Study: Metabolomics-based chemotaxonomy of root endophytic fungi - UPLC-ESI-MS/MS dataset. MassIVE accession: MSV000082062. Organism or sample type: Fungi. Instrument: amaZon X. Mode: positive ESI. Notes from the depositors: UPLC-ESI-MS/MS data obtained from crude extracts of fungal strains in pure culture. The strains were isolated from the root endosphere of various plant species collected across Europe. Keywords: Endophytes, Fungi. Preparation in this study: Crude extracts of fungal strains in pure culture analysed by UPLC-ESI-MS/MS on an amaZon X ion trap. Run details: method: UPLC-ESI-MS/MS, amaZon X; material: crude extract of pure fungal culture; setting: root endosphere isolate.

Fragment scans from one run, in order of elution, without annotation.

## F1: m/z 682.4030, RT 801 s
270.9670;14 340.0263;15 369.1009;11 382.0542;43 390.1387;26 421.1243;31 434.0876;62 450.0961;14 451.1214;100 452.0952;45

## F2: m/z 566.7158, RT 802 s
283.1336;22 341.1472;100 342.2248;30 387.1024;94 388.0627;37 434.1361;42 546.2677;23 547.2466;30 548.2787;50 549.2590;42

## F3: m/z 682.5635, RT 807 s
339.9891;9 382.1024;32 390.1272;12 412.1643;10 421.1030;25 434.1062;44 435.1327;8 450.1447;8 451.1330;100 452.1122;39

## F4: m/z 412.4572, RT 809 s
133.0443;25 145.0992;37 161.0962;36 192.0189;44 194.0013;27 206.0192;100 207.9854;29 384.1807;33 394.2257;25 395.1965;26

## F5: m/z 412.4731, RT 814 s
145.1206;26 147.0772;23 162.1003;28 173.0405;29 191.9799;31 205.9850;100 208.0156;45 267.0781;25 393.1418;27 394.1144;37

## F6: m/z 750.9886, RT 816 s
365.1015;25 709.3904;100 710.4172;27 713.4412;31 730.4570;49 731.4645;51 732.4178;27 733.4139;60 747.5326;58 748.5438;47

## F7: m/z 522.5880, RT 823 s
270.1766;20 298.2670;18 408.0734;10 409.0950;100 410.0854;31 440.9119;8 475.2271;23 476.2529;7 503.1321;13 505.2471;21

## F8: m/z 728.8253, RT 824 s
447.0788;18 471.1129;16 515.0746;20 555.2090;17 699.4205;14 708.4086;45 709.3870;100 710.1379;19 710.4528;55 711.3896;46

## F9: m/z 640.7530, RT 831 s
188.8824;40 264.9804;21 283.0629;29 284.9669;54 294.9287;22 329.0879;75 407.0015;21 427.0355;100 568.2643;24 623.2508;36

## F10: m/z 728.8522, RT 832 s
271.0310;18 291.0854;24 359.0200;10 376.9752;10 429.0890;15 473.1381;15 708.5463;12 709.4299;100 710.4560;28 711.3472;20

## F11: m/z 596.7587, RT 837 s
177.0608;36 188.9781;49 220.9911;44 284.9872;51 327.0075;46 328.9140;76 383.0653;100 523.0592;47 523.2600;73 579.3728;37

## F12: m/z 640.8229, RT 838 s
425.0605;26 429.0558;24 434.1031;26 507.1419;25 535.2250;58 536.1849;40 537.2192;100 538.2140;47 579.2589;43 580.2755;35

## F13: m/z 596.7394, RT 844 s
340.1426;58 343.0783;48 382.8539;52 561.2076;76 576.3361;36 577.4496;34 579.2846;100 579.5281;33 580.3109;34 594.2852;38

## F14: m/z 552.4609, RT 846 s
188.9775;67 283.0278;32 285.2303;21 298.2065;89 339.0168;100 367.0284;20 369.1525;21 478.8922;20 479.1850;75 535.1256;55

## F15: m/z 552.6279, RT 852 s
177.0102;12 227.0578;16 298.2324;30 309.2017;12 339.0377;22 367.2009;14 505.3353;11 533.2756;15 535.2516;100 536.3315;20

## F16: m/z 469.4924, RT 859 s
270.1044;100 283.1312;15 340.0894;18 369.1032;27 370.0330;18 434.1458;19 450.2688;33 450.8555;20 451.1954;62 452.2020;20

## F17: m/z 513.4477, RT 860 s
256.2088;35 283.1077;16 327.0566;100 429.1395;14 457.1992;18 466.1791;13 469.0663;13 494.9854;20 495.2545;28 496.1385;20

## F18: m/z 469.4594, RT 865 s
238.9660;20 282.6971;20 283.0449;100 404.2220;24 407.1053;20 422.1967;31 433.1964;28 450.1295;32 451.0494;41 452.1039;49

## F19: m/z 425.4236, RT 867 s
239.0310;28 296.9802;17 309.1779;21 345.0565;16 379.0178;22 390.2092;17 393.3341;21 406.9979;100 407.1743;35 408.0997;25

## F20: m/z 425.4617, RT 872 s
161.1319;30 194.9595;62 225.1627;26 239.0826;31 240.2045;27 312.1479;31 315.1157;30 384.1469;28 405.9633;33 407.0262;100

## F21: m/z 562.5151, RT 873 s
419.0177;20 461.1927;7 475.1074;100 476.0912;48 516.6639;14 516.9893;35 517.2265;36 517.4949;10 517.9603;13 518.2825;11

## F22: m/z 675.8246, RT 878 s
389.0051;79 418.9872;72 502.2382;24 519.2163;27 520.2184;26 541.2762;94 653.4213;58 654.3005;100 655.3457;56 657.3609;45

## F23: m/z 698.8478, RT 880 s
385.1328;58 386.1098;9 501.2325;100 502.2030;28 515.1288;4 517.2354;6 519.2106;59 520.1964;14 653.3763;39 654.2784;7

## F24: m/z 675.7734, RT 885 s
388.9746;54 391.0178;26 418.9597;55 420.0070;25 541.2156;100 542.2228;29 657.3563;36 658.3673;16 659.3749;16 673.3297;15

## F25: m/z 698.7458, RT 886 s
385.1512;47 386.1044;11 501.2357;100 502.2080;23 517.1980;8 519.2117;46 520.2305;16 533.1488;7 653.3229;32 654.2657;14

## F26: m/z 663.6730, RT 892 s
495.1949;42 496.1718;18 551.2616;96 552.2338;34 607.3440;100 608.2642;33

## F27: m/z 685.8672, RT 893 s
664.6317;31 665.2235;5 665.6269;17 666.6717;6 675.4277;100 676.3997;92 677.4336;56 678.4070;25 679.3893;7 681.4928;5

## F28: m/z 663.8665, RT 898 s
495.1482;30 496.1424;15 551.2558;89 552.2147;36 607.3604;100 608.2861;25

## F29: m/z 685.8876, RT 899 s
405.1155;58 504.9283;56 520.1484;53 585.2720;18 615.3029;37 640.2399;33 665.5563;100 666.3734;22 666.8346;25

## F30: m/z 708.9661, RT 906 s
551.2313;5 607.3637;36 608.3323;17 663.4247;100 664.3699;32

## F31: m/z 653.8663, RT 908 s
207.2405;15 260.8438;15 278.9751;25 317.0912;53 373.0951;25 515.3150;18 533.1006;71 633.5190;14 635.3521;100 651.4173;41

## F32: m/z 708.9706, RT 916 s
551.3090;5 607.3643;44 608.3578;23 663.4489;100 664.3438;42

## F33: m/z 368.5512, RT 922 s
130.1537;71 256.1665;6 291.1780;5 295.0217;4 312.1906;100 313.1417;10 313.3184;5

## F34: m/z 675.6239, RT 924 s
322.9874;51 335.9998;51 350.0685;64 419.0254;55 459.0219;51 541.1980;100 617.2422;47 655.5176;79 657.3422;58 673.4658;48

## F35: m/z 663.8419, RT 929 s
495.1633;24 496.1938;16 551.2662;91 552.2250;34 607.3220;100 608.3336;27

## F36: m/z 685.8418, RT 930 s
428.7956;22 520.3272;21 539.3032;22 603.4428;35 640.3187;35 664.6354;100 665.5211;59 667.3458;69 667.5428;28 669.4021;25

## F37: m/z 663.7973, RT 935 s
495.1631;33 496.1597;15 551.2521;95 552.2197;27 607.3302;100 608.3152;33

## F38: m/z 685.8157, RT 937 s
382.9596;43 428.7814;52 453.1642;34 597.0845;31 623.3757;39 640.3260;100 665.5625;60 667.4996;53 668.3711;68 683.3531;58

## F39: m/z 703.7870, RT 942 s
388.9846;80 389.9979;18 418.9959;75 419.9786;31 503.1617;21 569.2778;100 570.2893;40 685.5317;36 686.4199;30 701.4447;23

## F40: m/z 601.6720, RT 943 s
327.0861;19 347.3656;19 349.0216;60 415.0177;100 416.0031;15 557.3171;24 571.2018;16 583.2051;24 584.3649;15 599.3434;19

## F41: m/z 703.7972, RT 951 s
417.0714;33 418.9915;46 529.2637;58 569.3685;82 573.2947;40 575.2405;41 603.4377;36 683.3360;28 685.3054;34 701.5037;100

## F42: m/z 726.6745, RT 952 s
413.1305;99 529.2352;100 530.3372;35 547.2398;37 584.2959;28 599.8658;29 641.1839;24 681.1411;27 681.3693;55 707.4716;31

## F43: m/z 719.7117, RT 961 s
437.1791;42 497.1169;68 535.3345;55 576.1171;53 599.3918;100 632.5219;54 673.5077;47 674.3962;42 701.5549;44 716.4605;62

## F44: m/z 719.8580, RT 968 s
545.1804;14 553.1136;24 600.4757;14 647.8046;20 665.7409;16 672.0971;51 672.4100;57 673.3970;100 674.3069;24 701.4794;27

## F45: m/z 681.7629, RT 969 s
242.8540;37 271.0735;31 462.9475;30 543.1548;49 544.2383;44 561.1277;43 662.2400;55 663.4430;100 664.7862;33 679.4557;79

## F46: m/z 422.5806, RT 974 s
134.0788;23 148.0935;10 296.1695;5 322.1131;9 336.1311;100 337.1354;33 338.2045;5 350.1218;10 351.0933;6

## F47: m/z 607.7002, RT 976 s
433.1099;8 434.2345;10 495.1710;71 496.1167;31 551.2012;100 552.2606;24 588.2274;8 588.5669;9 590.5279;13 605.4249;21

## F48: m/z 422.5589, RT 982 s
134.0702;9 148.0230;12 322.1631;8 336.1068;100 337.1028;27 350.1426;13 351.1021;6

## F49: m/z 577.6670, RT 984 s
283.1782;25 284.0680;31 405.0526;14 557.3966;17 557.9043;17 558.3138;38 559.2493;52 560.1886;18 560.3839;16 575.3179;100

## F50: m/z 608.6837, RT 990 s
347.9279;41 371.0218;27 437.1477;60 458.2094;26 460.9607;63 495.0847;32 496.1464;36 551.1359;100 589.2819;40 591.2092;65

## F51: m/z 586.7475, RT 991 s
474.1920;79 475.1594;34 530.2382;100 531.1907;26

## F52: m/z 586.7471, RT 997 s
474.2065;85 475.1809;29 530.2792;100 531.2260;24

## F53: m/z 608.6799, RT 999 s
296.2495;53 324.1782;36 495.2113;52 551.1943;100 552.2537;51 588.4944;41 589.1030;53 589.3354;50 590.5895;48 591.5294;64

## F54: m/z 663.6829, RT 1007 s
321.2611;5 335.9971;7 495.1038;48 496.1819;17 549.2260;16 551.2259;99 552.2070;35 607.2892;100 608.2984;31 643.4301;5

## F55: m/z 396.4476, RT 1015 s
130.1049;95 254.9954;5 284.1517;14 304.9593;7 340.2030;100 341.1801;16 342.2216;8 377.0570;42 378.0587;6 379.0851;14

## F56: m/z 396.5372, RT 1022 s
130.1291;94 157.9559;61 262.9604;48 268.0232;46 270.9501;48 312.0845;44 338.2526;44 340.2319;100 378.1237;41 379.1095;72

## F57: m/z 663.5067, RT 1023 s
269.1615;5 335.9860;7 449.0556;5 495.1133;33 496.1569;22 549.2261;13 551.2252;100 552.1815;28 607.3383;93 608.3412;26

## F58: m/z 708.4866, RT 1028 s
375.1379;4 377.1917;5 551.2540;7 552.2570;6 607.2980;53 608.3044;14 663.3815;100 664.3568;21

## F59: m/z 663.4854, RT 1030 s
336.0719;8 495.1410;39 496.1316;20 549.2541;8 551.1858;100 552.2479;29 607.3054;74 608.3179;19

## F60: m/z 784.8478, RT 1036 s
355.1955;53 389.3727;50 502.2121;60 505.2525;67 599.3727;100 715.6434;71 721.5230;93 749.3921;51 766.5049;50 779.4814;73
